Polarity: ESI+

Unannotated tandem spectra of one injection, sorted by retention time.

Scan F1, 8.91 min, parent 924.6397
101.095,16 / 115.074,15 / 117.089,32 / 175.133,26 / 233.174,26 / 262.200,11 / 922.007,58 / 922.158,56 / 922.659,65 / 924.639,999

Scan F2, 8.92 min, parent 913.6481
101.095,559 / 117.089,999 / 175.132,633 / 233.176,518 / 244.165,679 / 273.186,519 / 621.418,492 / 679.459,544 / 909.614,684 / 910.119,512

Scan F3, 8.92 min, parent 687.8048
99.080,53 / 108.084,52 / 115.074,83 / 117.089,102 / 157.123,51 / 166.128,58 / 233.175,63 / 685.519,92 / 685.797,52 / 687.796,999

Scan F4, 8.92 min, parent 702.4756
81.029,32 / 99.080,43 / 101.094,37 / 108.084,42 / 115.074,46 / 117.089,78 / 175.133,88 / 700.494,49 / 700.818,59 / 702.472,999

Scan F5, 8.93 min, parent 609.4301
99.079,398 / 108.084,934 / 115.075,525 / 117.090,999 / 137.106,776 / 166.128,558 / 175.133,630 / 186.125,382 / 195.149,415 / 215.149,513

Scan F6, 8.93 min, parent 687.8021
99.080,62 / 117.090,142 / 137.105,52 / 175.132,99 / 215.150,47 / 233.176,46 / 389.254,42 / 685.479,43 / 685.515,43 / 687.796,999

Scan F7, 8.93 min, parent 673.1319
87.043,387 / 108.084,429 / 115.074,327 / 117.089,999 / 137.105,357 / 166.127,278 / 175.131,566 / 206.139,340 / 215.143,391 / 233.174,381

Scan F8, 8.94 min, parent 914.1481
99.079,594 / 117.090,926 / 175.133,877 / 186.124,664 / 215.146,842 / 233.175,668 / 244.166,854 / 273.187,999 / 302.208,903 / 331.229,639

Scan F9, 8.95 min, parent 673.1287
99.078,55 / 108.084,72 / 115.075,66 / 117.090,112 / 137.106,57 / 166.128,55 / 175.132,106 / 215.148,57 / 233.176,66 / 673.121,999

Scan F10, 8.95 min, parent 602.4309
87.042,205 / 99.079,266 / 108.084,455 / 115.075,377 / 117.090,999 / 137.106,388 / 157.123,198 / 175.133,508 / 233.174,482 / 247.829,306

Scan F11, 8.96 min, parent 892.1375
117.090,708 / 175.133,560 / 273.188,999 / 302.209,532 / 331.225,585 / 447.293,635 / 621.421,708 / 679.457,615 / 737.503,654 / 795.547,491

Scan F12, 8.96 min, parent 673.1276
87.042,49 / 99.080,52 / 108.084,100 / 117.090,106 / 137.106,65 / 166.126,49 / 175.135,48 / 233.174,55 / 565.350,41 / 673.119,999
